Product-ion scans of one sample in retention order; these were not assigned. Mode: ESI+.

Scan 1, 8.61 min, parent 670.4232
strong (>30%): 670.419
medium (5-30%): 155.071 199.101 419.243 667.476
weak (<5%): 134.084 170.094 176.883 188.907 189.071 231.114 253.147 265.027 271.169 277.053 277.224 331.168 342.971 348.162 417.673 421.181 475.766 558.325 629.198 629.415 666.490 668.816 668.872

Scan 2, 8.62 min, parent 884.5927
strong (>30%): 884.594
medium (5-30%): 89.057 133.085 140.062 233.185 234.199 277.217 313.279 395.028 435.186 443.154 463.226 464.036 464.196 467.385 491.309 585.170 585.396 607.451 641.418 659.364 741.848 794.955 851.458 867.566 868.566
weak (<5%): 147.079 279.161

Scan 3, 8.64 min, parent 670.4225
strong (>30%): 670.422
medium (5-30%): 89.054 331.169
weak (<5%): 144.041 166.093 189.133 215.087 221.067 222.141 243.120 259.125 281.190 289.150 328.391 419.223 420.241 435.226 465.535 492.309 529.686 541.397 597.321 611.345 639.731 641.351 650.441 666.476 667.558

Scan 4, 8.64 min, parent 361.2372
strong (>30%): 361.238
medium (5-30%): 108.048 130.125 216.087 221.091 281.026 297.186 347.749

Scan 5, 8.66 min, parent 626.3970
strong (>30%): 623.252 624.250 626.398
medium (5-30%): 435.210 472.232 491.212 499.219 513.272 516.216 545.226 546.224 573.204 605.233 606.252 623.438
weak (<5%): 127.033 171.066 185.081 199.096 405.205 447.215 463.217 466.192 473.199 475.180 489.192 519.234 564.246

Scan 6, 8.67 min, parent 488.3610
strong (>30%): 233.191 277.219 359.210 471.334 488.363
medium (5-30%): 89.056 121.064 133.084 135.076 165.087 166.090 177.111 204.051 210.123 211.136 234.186 271.151 303.096 359.174 360.205 361.181 471.390 472.335 473.356
weak (<5%): 117.090 122.068 234.218 378.894

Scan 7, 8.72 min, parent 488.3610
strong (>30%): 359.208 471.334 488.362
medium (5-30%): 89.055 121.058 133.085 165.089 177.112 209.109 233.193 271.157 277.218 360.211 453.773 472.339 473.331 474.344
weak (<5%): 91.051 91.076 133.159 134.094 135.107 223.031 278.226 315.095 340.329 365.270 472.389

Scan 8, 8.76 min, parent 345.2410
strong (>30%): 345.242
medium (5-30%): 89.055 343.196
weak (<5%): 128.954 145.014 155.065 206.925 225.043 227.038 240.111 251.076 263.913 274.027 299.099 304.171 316.928 326.128 327.205 328.211

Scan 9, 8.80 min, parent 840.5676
strong (>30%): 233.194 840.573
medium (5-30%): 89.056 113.129 133.083 147.080 149.096 177.113 273.197 277.203 441.271 587.131 731.089 746.645 773.443 823.549 824.540
weak (<5%): 117.082 119.083 150.062 163.111 165.088 246.095 275.210 352.829 365.274 366.239 615.385

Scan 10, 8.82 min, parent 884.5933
strong (>30%): 884.595
medium (5-30%): 89.053 115.041 119.040 133.084 136.089 159.101 171.059 174.930 177.132 216.097 233.191 235.127 241.146 252.055 275.207 277.217 309.195 322.239 370.036 437.172 477.092 509.372 523.198 663.903 734.344 868.540 868.587

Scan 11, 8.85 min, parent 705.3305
strong (>30%): 608.264 609.269 691.463
medium (5-30%): 89.056 121.064 133.083 177.112 233.191 234.198 277.221 447.219 475.224 521.222 535.234 536.238 536.276 549.238 610.278 692.466
weak (<5%): 87.041 149.097 278.220 433.206 446.203 462.242 493.224 537.231 593.265

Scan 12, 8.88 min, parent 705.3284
strong (>30%): 89.055 133.084 147.081 233.185 608.265 691.461
medium (5-30%): 121.059 131.066 149.096 177.111 178.104 209.120 221.122 259.207 265.165 277.217 332.154 359.200 433.207 447.214 463.675 475.212 476.224 579.347 609.273 617.289 692.461 702.484

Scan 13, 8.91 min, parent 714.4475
strong (>30%): 714.448
medium (5-30%): 693.469 711.505
weak (<5%): 121.061 121.107 159.136 160.117 171.078 183.104 188.061 191.023 216.095 218.073 227.125 228.124 271.158 297.168 353.213 361.116 435.203 461.743 479.253 487.416 531.260 601.319 611.327 641.360 711.352

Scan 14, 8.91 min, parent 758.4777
strong (>30%): 758.473
medium (5-30%): 419.238 464.255 685.385 754.517
weak (<5%): 188.071 215.080 229.103 229.141 250.942 259.116 271.124 278.217 279.154 297.186 331.151 373.193 375.205 420.220 421.098 446.874 455.045 484.063 507.282 583.258 638.099 738.708 755.527

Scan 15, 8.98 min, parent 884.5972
strong (>30%): 884.588
medium (5-30%): 89.056 133.077 149.089 150.094 162.985 171.068 200.965 213.079 219.128 233.191 243.124 277.147 282.942 285.090 301.197 321.238 408.859 579.270 590.474 653.939 673.996 705.382 734.877 752.774 814.514 867.576 868.561

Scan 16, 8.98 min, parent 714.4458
strong (>30%): 714.450
medium (5-30%): 710.522
weak (<5%): 138.064 147.079 148.115 177.114 243.122 277.147 313.274 319.232 331.172 350.175 380.162 385.251 402.241 421.232 435.227 464.269 479.233 480.227 481.249 552.818 601.315 622.288 674.097 711.498 712.504 712.626

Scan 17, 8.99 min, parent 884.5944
strong (>30%): 884.589
medium (5-30%): 89.053 175.097 177.110 187.120 198.968 218.044 233.194 234.200 277.220 290.958 324.175 345.179 353.224 484.935 492.194 502.990 510.280 521.012 599.043 635.039 644.388 671.185 701.088 720.276 848.375 853.587 868.564

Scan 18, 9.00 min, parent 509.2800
strong (>30%): 509.283
medium (5-30%): 89.057 149.095 320.131 454.218 486.266 507.290
weak (<5%): 108.088 133.084 169.021 177.113 198.082 279.242 287.045 298.115 369.237 395.746 397.215 433.261 445.689 445.899 453.194 455.218 469.960 483.099 489.297 490.067 502.275

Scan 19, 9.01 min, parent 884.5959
strong (>30%): 884.595
medium (5-30%): 89.055 133.086 233.191 277.216 868.541 868.594 881.016 881.540
weak (<5%): 147.080 158.015 185.131 257.183 307.186 453.143 494.876 497.329 497.758 507.393 511.113 532.257 550.283 602.989 613.639 782.237 806.396 817.470 869.575

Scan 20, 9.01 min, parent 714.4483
strong (>30%): 714.450
medium (5-30%): 710.501
weak (<5%): 77.029 93.078 121.060 127.051 134.085 173.055 199.097 221.112 271.151 295.159 315.209 375.203 463.262 483.936 487.139 507.301 548.607 549.248 613.368 629.376 638.278 641.345 642.367 671.891 711.508 712.501

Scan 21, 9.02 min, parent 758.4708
strong (>30%): 758.477
medium (5-30%): 119.052 135.092 277.213 754.513
weak (<5%): 89.057 101.054 115.032 127.036 171.055 173.083 185.026 201.077 215.106 234.193 262.090 300.926 310.071 347.080 350.896 401.045 403.236 507.165 685.389 692.001 755.526 756.462 756.551

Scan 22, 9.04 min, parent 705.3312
strong (>30%): 133.083 233.192 277.214 608.265 609.271 691.460
medium (5-30%): 89.055 122.070 147.078 149.096 177.111 191.107 234.206 278.221 284.140 415.163 433.197 447.228 475.219 476.221 488.218 531.262 535.228 537.244 548.255 607.250 610.283 692.456

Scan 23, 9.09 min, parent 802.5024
strong (>30%): 802.501
medium (5-30%): 375.203 798.553
weak (<5%): 132.068 167.097 173.095 185.079 199.064 213.119 220.139 237.043 259.085 259.111 276.205 315.183 316.180 331.163 342.202 373.239 387.828 419.221 454.333 510.277 554.896 567.221 595.337 640.253 791.415

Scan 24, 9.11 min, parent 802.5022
strong (>30%): 802.501
medium (5-30%): 89.056 155.060 162.993 183.099 193.108 200.882 227.131 232.087 234.203 238.958 243.120 251.161 275.208 277.219 287.159 301.080 317.158 341.219 402.785 465.248 489.206 625.462 731.423 798.544 799.564 800.601
weak (<5%): 188.063

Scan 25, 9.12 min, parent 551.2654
strong (>30%): 551.266
medium (5-30%): 435.218 463.213 523.262 533.255 549.254
weak (<5%): 190.132 224.137 236.131 336.149 376.185 389.192 394.207 401.266 405.213 407.226 416.173 422.201 422.247 433.187 449.223 460.227 461.240 464.221 478.263 493.237 522.232 534.260

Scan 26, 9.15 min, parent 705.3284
strong (>30%): 608.260 609.257 691.470
medium (5-30%): 89.056 90.060 121.060 131.067 133.086 147.079 150.061 165.091 177.109 207.024 209.116 233.188 234.187 265.149 277.213 279.165 303.228 309.083 321.244 475.214 534.225 535.247 536.250 606.248 692.473

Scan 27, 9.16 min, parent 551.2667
strong (>30%): 549.252 551.264
medium (5-30%): 405.209 419.219 421.242 461.189 521.254 533.260
weak (<5%): 223.127 225.045 268.064 293.806 297.149 392.200 407.189 421.207 433.202 434.212 445.204 457.013 463.218 464.223 476.258 522.264 523.271 534.253 549.132 549.332

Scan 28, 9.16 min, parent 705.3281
strong (>30%): 89.055 133.083 233.193 277.221 608.265 609.264 691.464
medium (5-30%): 121.062 147.079 161.114 165.092 177.113 234.193 237.141 238.144 274.048 291.211 419.193 420.205 475.207 476.213 535.243 548.233 549.247 579.328 607.263 610.275 692.467

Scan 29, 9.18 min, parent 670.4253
strong (>30%): 670.424
weak (<5%): 131.067 199.098 210.109 215.090 243.122 259.118 274.151 277.232 301.068 303.148 316.138 331.184 332.157 347.164 375.215 403.240 419.222 419.272 486.987 557.307 559.108 597.327 649.432 651.442 664.106 667.477 667.502

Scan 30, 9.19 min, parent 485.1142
strong (>30%): 485.115
medium (5-30%): 224.066 225.047 299.075 301.059 471.334
weak (<5%): 121.062 133.080 169.057 209.029 223.062 226.046 226.061 227.042 228.044 233.192 251.047 277.219 287.017 298.090 300.058 300.083 302.065 321.246 357.064 359.212 373.110 472.339

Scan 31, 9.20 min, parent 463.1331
strong (>30%): 223.064 225.044 297.084 299.063 300.065
medium (5-30%): 149.044 167.055 207.033 209.013 224.067 226.043 227.022 227.042 267.000 281.052 283.031 284.034 285.011 298.087 301.060 355.072 356.069 371.102 429.090
weak (<5%): 91.053 208.029 359.028 373.099

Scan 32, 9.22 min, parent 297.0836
strong (>30%): 225.041 251.043 260.049 266.999 282.046
medium (5-30%): 75.021 207.036 207.054 209.011 210.995 211.009 227.019 227.048 243.007 248.998 253.022 261.016 261.048 266.026 268.001 274.170 274.953 280.994 281.049 283.031 284.045 285.054 286.026

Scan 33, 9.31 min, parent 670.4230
strong (>30%): 670.424
medium (5-30%): 667.477
weak (<5%): 122.064 133.084 171.061 175.112 183.090 200.064 214.117 227.120 254.148 262.104 270.928 289.171 331.176 332.174 347.177 409.040 419.226 421.230 435.224 450.238 547.425 597.337 614.226 646.910 651.142 666.973

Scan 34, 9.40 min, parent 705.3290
strong (>30%): 608.261 609.269
medium (5-30%): 121.064 133.083 165.097 177.112 233.190 277.220 404.201 447.220 475.220 476.218 520.251 535.242 536.237 607.266 610.269 691.455 692.446
weak (<5%): 175.098 209.117 419.186 477.228 521.207 533.221 548.250 549.252 609.217

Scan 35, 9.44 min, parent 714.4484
strong (>30%): 714.450
medium (5-30%): 89.056 133.085
weak (<5%): 149.089 172.062 199.096 202.077 234.208 257.195 259.054 262.100 279.224 287.154 290.134 303.141 321.240 348.944 361.251 375.205 391.191 463.244 641.352 655.378 699.541 700.522 705.625 711.457 712.150

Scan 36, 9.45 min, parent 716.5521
strong (>30%): 713.444 714.447
weak (<5%): 89.052 133.077 155.067 171.076 177.113 199.081 202.084 215.086 232.099 243.114 287.145 331.168 622.270 641.332 661.411 699.534 700.517 713.605 714.337

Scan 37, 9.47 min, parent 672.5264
strong (>30%): 669.418 670.423
medium (5-30%): 655.504 672.530
weak (<5%): 85.095 89.056 133.083 141.150 171.059 218.073 375.197 597.326 598.318 656.503 669.508 670.290

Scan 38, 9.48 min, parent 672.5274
strong (>30%): 669.421 670.424
medium (5-30%): 672.522
weak (<5%): 89.054 133.084 177.108 179.130 243.118 259.110 285.280 622.967 655.480 656.508 669.306

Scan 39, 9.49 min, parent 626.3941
strong (>30%): 626.399
medium (5-30%): 89.055 133.083 611.473 612.474
weak (<5%): 107.065 122.062 157.056 177.116 215.088 283.135 329.322 332.858 419.235 428.201 451.224 493.253 503.246 509.218 513.264 537.255 538.199 538.266 553.296 565.526 606.425 613.470 624.763

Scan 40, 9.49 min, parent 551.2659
strong (>30%): 551.265
medium (5-30%): 206.133 221.137 257.889 286.900 295.790 307.155 322.110 340.087 373.156 374.161 407.188 407.227 420.189 421.247 433.195 459.210 462.240 463.220 467.239 473.254 476.259 483.722 511.373 525.285 532.109 533.265 534.252

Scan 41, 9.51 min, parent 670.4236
strong (>30%): 670.426
medium (5-30%): 243.121
weak (<5%): 89.056 90.062 171.062 216.096 227.128 230.109 246.111 262.100 263.117 277.212 278.241 331.163 345.259 419.227 435.222 517.225 557.294 580.223 580.257 597.325 621.235 666.474 667.034 667.264 667.442 667.494

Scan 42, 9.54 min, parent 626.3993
strong (>30%): 626.399
medium (5-30%): 89.056 133.085 171.061 611.469
weak (<5%): 127.037 177.112 199.102 287.149 298.873 303.152 306.139 321.944 376.206 466.212 472.250 521.251 536.232 553.301 567.905 606.415 608.275 612.481 619.393 621.699 623.444 623.487 624.449

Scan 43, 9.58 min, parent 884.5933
strong (>30%): 884.589
medium (5-30%): 89.054 129.053 133.079 149.127 177.108 233.191 277.219 348.978 867.580 868.516
weak (<5%): 87.041 119.075 131.065 200.072 212.085 224.163 278.219 339.292 439.245 444.844 552.119 599.176 616.803 711.911 781.895 823.537 882.566

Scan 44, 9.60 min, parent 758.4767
strong (>30%): 758.477
medium (5-30%): 754.526
weak (<5%): 109.099 133.066 172.072 175.110 215.117 218.096 239.159 243.142 250.050 287.143 290.097 303.131 347.169 350.162 375.200 378.214 443.267 455.922 686.368 697.396 737.498 755.027 755.478 755.528 756.385 756.526

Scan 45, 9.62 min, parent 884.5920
strong (>30%): 884.587
medium (5-30%): 87.037 89.056 91.054 133.083 165.091 177.088 177.107 179.074 185.078 207.004 219.133 223.142 233.186 259.209 267.160 271.158 277.212 284.178 353.211 409.267 445.296 724.113 827.515 867.402 867.586 868.450 868.546

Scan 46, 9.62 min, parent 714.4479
strong (>30%): 714.446
medium (5-30%): 199.095 347.166
weak (<5%): 90.071 121.058 139.071 155.067 171.059 175.111 188.064 200.105 215.092 227.123 234.187 246.109 257.250 261.102 279.229 287.149 301.165 333.212 376.199 389.206 694.464 709.560 710.494 711.495 711.548

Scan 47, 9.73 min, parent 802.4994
strong (>30%): 802.500
medium (5-30%): 375.196 480.248 551.317 669.393 798.549 799.555
weak (<5%): 88.984 199.094 239.165 246.101 257.138 287.153 299.144 304.229 321.015 331.172 332.185 350.147 457.159 464.257 544.757 567.293 590.783 595.312 661.540 741.382 800.990

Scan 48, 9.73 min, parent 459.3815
strong (>30%): 456.773
medium (5-30%): 89.055 93.069 124.077 168.979 175.091 182.057 184.889 191.090 219.102 245.236 246.231 252.077 277.089 293.167 294.867 347.855 417.377 434.878 444.396 445.278 445.378 456.275 456.314 457.213 457.286 457.358 459.387

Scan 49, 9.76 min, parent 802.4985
strong (>30%): 802.501
medium (5-30%): 199.089 234.191 243.115 289.155 331.172 551.309 567.306 729.401 781.511 798.546 799.544 800.289 800.547
weak (<5%): 121.059 147.070 171.062 218.081 259.122 279.222 301.154 315.182 399.255 479.252 587.089 593.274 797.817 800.224

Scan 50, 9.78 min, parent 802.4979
strong (>30%): 802.502
medium (5-30%): 277.221 287.145 773.451 781.532 798.548 799.554
weak (<5%): 80.944 148.080 155.076 171.050 175.107 177.113 246.108 314.273 347.169 375.206 427.279 463.245 500.169 523.261 585.000 631.575 670.703 687.506 689.354 729.394 798.927

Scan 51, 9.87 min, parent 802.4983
strong (>30%): 802.501
medium (5-30%): 375.198 463.246 798.543
weak (<5%): 87.055 89.057 126.062 177.138 232.094 234.204 235.021 236.198 243.120 271.142 287.151 304.138 316.183 335.256 405.264 479.181 542.702 575.135 675.398 697.284 770.732 792.393 799.475 799.557

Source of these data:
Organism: Citrus sinensis
MS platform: maXis 4G
Study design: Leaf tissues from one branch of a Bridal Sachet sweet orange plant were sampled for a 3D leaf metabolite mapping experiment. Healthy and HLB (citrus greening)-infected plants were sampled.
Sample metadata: material: leaf; extract: ethanol (100%)
Data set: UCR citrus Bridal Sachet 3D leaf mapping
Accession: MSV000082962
